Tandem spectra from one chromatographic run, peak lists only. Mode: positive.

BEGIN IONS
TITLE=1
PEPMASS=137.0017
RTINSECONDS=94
76.9966 9
77.9863 23
86.0060 10
86.9936 38
87.9294 11
95.0098 100
95.9981 56
104.0149 21
116.0060 23
116.9940 7
END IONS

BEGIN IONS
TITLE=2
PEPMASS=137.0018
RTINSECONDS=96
76.9983 7
77.9865 11
86.0014 27
86.9921 51
87.9290 8
95.0097 100
95.9990 63
104.0140 43
116.0079 21
125.0082 6
END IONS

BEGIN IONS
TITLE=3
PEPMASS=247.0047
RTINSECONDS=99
125.0011 22
143.0125 43
143.9836 41
153.8919 28
159.0074 100
168.9183 36
168.9902 32
171.9058 44
186.9283 41
187.0018 62
END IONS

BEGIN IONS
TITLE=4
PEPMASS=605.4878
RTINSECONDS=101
137.9230 14
150.9518 12
152.9472 59
155.9351 16
170.9569 89
188.9689 15
545.4877 100
566.4832 14
575.4937 15
575.9972 12
END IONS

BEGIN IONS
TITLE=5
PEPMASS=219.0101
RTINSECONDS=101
136.9576 8
140.9942 18
141.9923 16
142.9769 11
143.9257 12
143.9834 37
158.9597 13
159.0065 100
159.9569 7
201.0000 12
END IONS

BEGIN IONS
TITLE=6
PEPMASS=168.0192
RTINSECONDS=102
91.9839 16
100.0013 65
100.9951 26
101.9965 87
102.9963 14
108.0171 100
109.0065 36
110.0043 19
120.9802 26
138.0182 56
END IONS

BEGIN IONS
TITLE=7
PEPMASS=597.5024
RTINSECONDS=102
95.0054 20
136.9764 18
154.9863 25
170.9585 45
250.9241 19
519.4966 44
528.4969 100
528.9957 19
529.5102 19
537.5037 40
END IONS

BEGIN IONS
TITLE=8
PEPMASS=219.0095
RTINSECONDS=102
80.9941 8
97.0081 27
99.0045 10
134.9548 10
140.9974 17
143.9843 45
158.9536 8
159.0056 100
168.9510 7
219.0070 11
END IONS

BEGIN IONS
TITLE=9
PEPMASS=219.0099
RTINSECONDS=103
78.9954 7
79.0178 11
80.9931 9
125.9699 12
140.9961 14
143.9847 66
158.9599 20
159.0087 100
178.9422 7
219.0109 17
END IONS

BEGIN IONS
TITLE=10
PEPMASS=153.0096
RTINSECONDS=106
78.9966 39
79.0178 15
90.9771 18
97.0070 100
109.0103 33
110.0183 22
118.0165 26
123.0072 19
132.0143 23
140.9798 26
END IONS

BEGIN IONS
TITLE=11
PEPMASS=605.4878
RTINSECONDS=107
152.9459 40
154.9444 9
155.9343 19
168.9636 12
170.9578 62
173.9477 10
545.4858 100
545.9853 35
575.4979 12
576.4971 9
END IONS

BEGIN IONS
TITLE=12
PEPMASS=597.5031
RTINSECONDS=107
152.9473 21
317.9457 13
395.4828 15
396.0123 15
451.4983 44
489.4218 12
519.4913 15
519.7543 13
528.4973 100
529.0031 33
END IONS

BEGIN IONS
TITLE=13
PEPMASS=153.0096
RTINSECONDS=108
78.9953 24
97.0075 100
101.0139 28
104.9933 16
108.9882 8
123.0070 14
132.0134 8
140.9781 11
141.0171 26
141.9877 16
END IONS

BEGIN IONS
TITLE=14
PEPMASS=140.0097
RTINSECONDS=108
78.9958 34
80.9927 35
87.9986 12
95.9958 14
97.0076 100
99.0036 39
106.9537 20
119.0159 12
124.9660 48
127.0025 15
END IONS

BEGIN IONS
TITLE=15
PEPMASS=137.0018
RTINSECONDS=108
86.0046 18
86.9923 100
87.9973 9
94.9933 10
95.0082 64
95.9985 75
104.0152 38
108.0101 10
116.0060 41
125.0150 9
END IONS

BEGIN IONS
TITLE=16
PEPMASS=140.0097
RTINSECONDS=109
78.9947 49
79.0238 45
97.0082 73
99.0026 100
109.0047 13
116.9982 15
119.0136 32
124.9644 75
125.9530 15
127.9500 21
END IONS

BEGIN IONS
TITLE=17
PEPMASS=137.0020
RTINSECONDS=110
76.9986 16
77.9856 29
86.0031 24
86.9931 100
95.0087 90
95.9983 76
102.9529 13
104.0146 51
107.9883 13
116.0067 24
END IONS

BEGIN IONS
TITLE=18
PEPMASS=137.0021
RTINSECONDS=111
77.9880 48
86.0035 41
86.9921 55
87.9264 10
95.0105 100
95.9992 54
97.0053 33
104.0135 49
107.0010 9
116.0025 13
END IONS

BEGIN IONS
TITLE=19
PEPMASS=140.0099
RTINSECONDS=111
76.9662 21
80.9935 44
88.9890 26
97.0083 84
99.0043 100
101.9931 13
111.0008 17
122.9673 15
124.9645 15
125.0014 27
END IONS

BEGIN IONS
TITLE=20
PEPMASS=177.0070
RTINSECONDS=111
76.9993 9
86.0040 29
86.9943 13
95.0093 100
96.0061 25
97.0032 10
104.0141 44
116.0060 16
117.0041 11
125.0119 14
END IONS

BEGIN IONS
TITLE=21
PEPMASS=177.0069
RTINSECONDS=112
86.0028 25
87.0000 11
95.0093 100
96.0053 21
97.0039 11
104.0135 37
105.0144 17
116.0054 24
117.0033 23
125.0117 11
END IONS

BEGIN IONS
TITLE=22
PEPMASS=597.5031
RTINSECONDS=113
154.9865 12
170.9554 14
172.9949 11
395.4833 16
507.4925 18
519.5020 36
519.9824 10
528.4976 100
529.0062 31
537.4935 19
END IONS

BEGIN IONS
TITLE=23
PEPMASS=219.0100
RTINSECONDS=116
99.0027 5
140.9968 11
141.9913 5
143.9308 15
143.9851 54
145.9780 7
158.9539 13
159.0062 100
200.9965 10
219.0121 8
END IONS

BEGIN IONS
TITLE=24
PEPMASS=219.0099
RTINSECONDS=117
95.0088 4
99.0015 4
110.9871 6
134.9582 4
140.0142 7
143.9836 33
152.9668 10
158.9553 9
159.0072 100
219.0105 12
END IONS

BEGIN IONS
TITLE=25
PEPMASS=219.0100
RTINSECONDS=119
115.0541 9
131.0866 10
143.9848 46
145.0652 9
158.0718 9
158.9543 17
159.0062 100
189.0896 18
201.0925 9
219.0066 10
END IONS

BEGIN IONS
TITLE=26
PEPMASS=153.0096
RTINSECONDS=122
78.9955 43
90.9791 10
97.0073 100
101.0148 12
109.0103 13
110.0232 13
123.0055 14
140.9779 30
141.0158 17
150.9535 9
END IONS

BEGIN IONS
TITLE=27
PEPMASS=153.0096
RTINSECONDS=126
78.9952 38
97.0066 100
101.0143 32
104.9934 18
108.9906 19
110.0191 21
118.0192 30
123.0076 34
140.9778 30
141.0176 22
END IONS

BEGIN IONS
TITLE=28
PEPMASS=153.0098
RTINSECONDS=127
78.9963 56
79.0209 9
97.0081 100
101.0129 23
108.9890 20
110.0182 11
118.0177 16
123.0084 37
140.9773 10
141.0164 54
END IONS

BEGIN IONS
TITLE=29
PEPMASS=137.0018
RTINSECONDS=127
77.9878 31
86.0031 25
86.9931 62
95.0086 100
95.9988 68
97.0043 13
99.0053 14
104.0147 35
109.9900 9
116.0051 9
END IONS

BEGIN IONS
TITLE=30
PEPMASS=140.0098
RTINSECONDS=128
78.9971 100
88.9931 38
89.9928 23
97.0068 86
99.0050 69
101.9896 26
116.9984 21
117.9138 31
118.0135 21
125.9405 23
END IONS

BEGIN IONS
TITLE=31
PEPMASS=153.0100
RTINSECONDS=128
78.9945 41
97.0075 100
104.9962 19
109.0078 18
110.0199 27
118.0170 14
123.0052 16
140.9808 29
141.0161 27
141.9886 16
END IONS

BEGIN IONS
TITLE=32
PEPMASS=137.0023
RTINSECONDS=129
77.9868 25
86.0032 17
86.9928 53
87.9997 11
94.0400 8
95.0085 100
95.9984 90
104.0149 65
116.0069 21
125.0127 10
END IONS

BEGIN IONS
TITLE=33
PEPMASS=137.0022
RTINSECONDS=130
77.9866 27
86.0028 26
86.9922 87
87.9887 5
95.0092 100
95.9992 90
99.0057 6
104.0142 43
105.0066 5
116.0059 18
END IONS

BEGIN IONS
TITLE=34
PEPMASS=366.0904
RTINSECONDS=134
98.9732 11
103.0538 31
116.9852 8
131.0498 100
132.0533 13
146.9986 8
163.0761 18
219.0197 15
237.0283 51
297.0257 9
END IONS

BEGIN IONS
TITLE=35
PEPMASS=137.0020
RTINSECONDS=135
77.9877 20
78.9940 12
86.0032 49
86.9922 60
95.0100 100
95.9992 70
96.9961 16
104.0149 49
116.0069 16
125.0103 14
END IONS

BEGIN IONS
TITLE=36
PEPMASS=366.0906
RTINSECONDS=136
103.0550 100
128.9875 21
131.0477 94
132.0534 20
147.0001 15
163.0758 16
196.1392 45
219.0177 64
237.0273 64
255.0419 27
END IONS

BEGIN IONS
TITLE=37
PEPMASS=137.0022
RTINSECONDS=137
76.9980 10
77.9883 19
86.0031 23
86.9916 89
95.0093 100
95.9987 81
102.9518 9
104.0147 43
116.0066 21
125.0090 15
END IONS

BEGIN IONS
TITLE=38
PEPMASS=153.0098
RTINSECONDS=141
74.9302 12
78.9964 22
97.0072 100
101.0140 14
108.9886 21
109.0105 11
110.0187 13
123.0039 18
141.0182 28
141.9931 12
END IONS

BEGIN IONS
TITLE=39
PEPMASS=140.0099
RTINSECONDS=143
78.9964 58
80.9948 32
88.9939 26
93.9791 26
96.0132 24
97.0072 100
99.0034 27
108.9671 17
110.0080 63
123.9802 31
END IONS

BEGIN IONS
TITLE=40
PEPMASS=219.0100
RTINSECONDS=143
125.9740 9
134.9569 7
140.9950 12
143.9324 8
143.9840 43
145.9790 11
152.9629 10
158.9551 8
159.0081 100
219.0122 12
END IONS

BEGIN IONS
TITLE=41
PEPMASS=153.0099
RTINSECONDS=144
78.9967 40
95.0305 14
97.0078 100
104.9901 16
109.0126 19
110.0185 32
118.0158 14
122.9709 39
140.9831 43
141.0123 42
END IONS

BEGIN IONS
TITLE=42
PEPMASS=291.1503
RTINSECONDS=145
206.0850 9
208.0987 4
233.1078 9
234.0802 8
234.1155 21
235.1194 4
261.1029 75
262.1095 49
263.1176 8
291.1499 100
END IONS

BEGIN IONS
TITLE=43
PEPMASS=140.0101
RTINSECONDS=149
78.9949 73
93.9853 23
97.0066 100
97.9947 31
98.0112 20
99.0009 21
107.0011 24
117.0175 24
117.9987 21
124.9676 53
END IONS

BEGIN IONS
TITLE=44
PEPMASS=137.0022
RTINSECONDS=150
77.9875 43
86.0035 60
86.9928 100
87.9278 8
95.0095 98
95.9974 66
97.0044 10
104.0143 54
116.0064 24
125.0113 15
END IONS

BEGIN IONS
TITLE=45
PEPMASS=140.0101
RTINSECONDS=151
78.9950 23
97.0075 35
99.0006 100
101.9923 15
117.0146 27
118.9931 13
123.0051 10
124.9634 18
125.9767 13
134.9615 10
END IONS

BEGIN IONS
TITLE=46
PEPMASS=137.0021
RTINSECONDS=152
77.9891 29
86.0037 51
86.9933 100
87.9988 12
95.0098 98
95.9988 47
96.9944 7
104.0140 27
116.0069 14
125.0093 10
END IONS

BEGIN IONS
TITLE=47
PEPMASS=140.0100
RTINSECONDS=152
78.9953 75
79.0200 89
80.9910 77
96.9776 42
97.0062 100
99.0022 93
117.0149 91
119.0139 38
122.9845 46
124.9564 47
END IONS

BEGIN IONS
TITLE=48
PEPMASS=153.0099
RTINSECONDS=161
78.9957 35
97.0078 100
101.0148 28
104.9932 22
110.0185 17
123.0082 18
124.9839 15
139.0039 29
140.9830 18
141.0161 21
END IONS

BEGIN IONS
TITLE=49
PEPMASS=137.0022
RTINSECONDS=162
77.9880 26
86.0038 40
86.9929 100
87.9871 6
95.0085 97
95.9977 49
96.9957 9
104.0151 34
107.0003 12
116.0057 16
END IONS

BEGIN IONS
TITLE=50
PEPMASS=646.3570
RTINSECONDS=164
130.0858 49
157.1001 7
171.1206 4
213.0895 4
231.0641 4
241.0826 5
273.0740 11
277.1055 4
305.1932 5
646.3645 100
END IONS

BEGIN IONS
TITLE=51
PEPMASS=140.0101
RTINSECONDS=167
78.9558 12
80.9926 39
96.9534 14
97.0072 100
99.0034 29
109.0317 17
109.9423 12
110.9909 12
124.9646 34
125.9744 14
END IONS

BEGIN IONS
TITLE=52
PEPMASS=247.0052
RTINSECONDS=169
90.9017 45
143.0109 59
143.9837 60
153.8936 75
159.0073 88
168.9187 51
168.9924 50
171.9043 79
186.9285 99
187.0022 100
END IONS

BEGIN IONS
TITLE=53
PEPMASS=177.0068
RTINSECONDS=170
86.0033 32
86.9944 21
95.0088 100
96.0075 21
97.0041 19
104.0137 41
105.0121 18
116.0062 34
117.0025 12
125.0117 10
END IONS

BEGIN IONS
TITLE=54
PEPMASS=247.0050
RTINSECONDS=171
125.0013 23
140.9973 27
143.0123 38
143.9835 33
159.0063 100
168.9180 42
168.9943 25
171.9053 53
186.9281 72
187.0012 67
END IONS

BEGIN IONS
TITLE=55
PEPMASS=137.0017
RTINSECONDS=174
77.9880 6
80.0107 6
86.0035 39
86.9923 44
95.0086 100
95.9985 72
97.0041 10
104.0136 44
113.0177 6
116.0052 14
END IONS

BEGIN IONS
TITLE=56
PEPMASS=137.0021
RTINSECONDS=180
77.0000 9
77.9870 16
86.0031 34
86.9926 60
87.9279 10
95.0089 71
95.9986 100
99.0045 11
104.0140 31
116.0069 25
END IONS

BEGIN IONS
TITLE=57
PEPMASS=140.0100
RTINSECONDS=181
76.9642 16
87.9882 18
97.0049 26
99.0043 100
109.0002 19
110.9885 22
118.9954 41
124.9658 45
124.9875 30
137.9538 20
END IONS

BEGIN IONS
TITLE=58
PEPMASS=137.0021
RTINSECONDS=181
77.9886 40
86.0029 15
86.9931 69
87.9994 9
95.0086 95
95.9986 100
97.0026 8
104.0140 56
116.0067 18
125.0118 11
END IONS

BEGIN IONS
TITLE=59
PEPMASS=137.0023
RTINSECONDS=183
76.9994 11
77.9859 30
85.9945 10
86.9935 77
95.0092 100
95.9987 100
97.0023 9
102.9513 13
104.0141 46
116.0067 19
END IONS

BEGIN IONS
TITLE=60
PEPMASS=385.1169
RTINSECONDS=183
91.0584 21
98.9757 100
116.9856 55
134.9956 42
152.9908 21
176.9901 52
188.9697 26
194.9998 86
213.0050 34
248.9758 21
END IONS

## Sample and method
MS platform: Maxis II HD Bruker q-TOF
Run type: standard
Data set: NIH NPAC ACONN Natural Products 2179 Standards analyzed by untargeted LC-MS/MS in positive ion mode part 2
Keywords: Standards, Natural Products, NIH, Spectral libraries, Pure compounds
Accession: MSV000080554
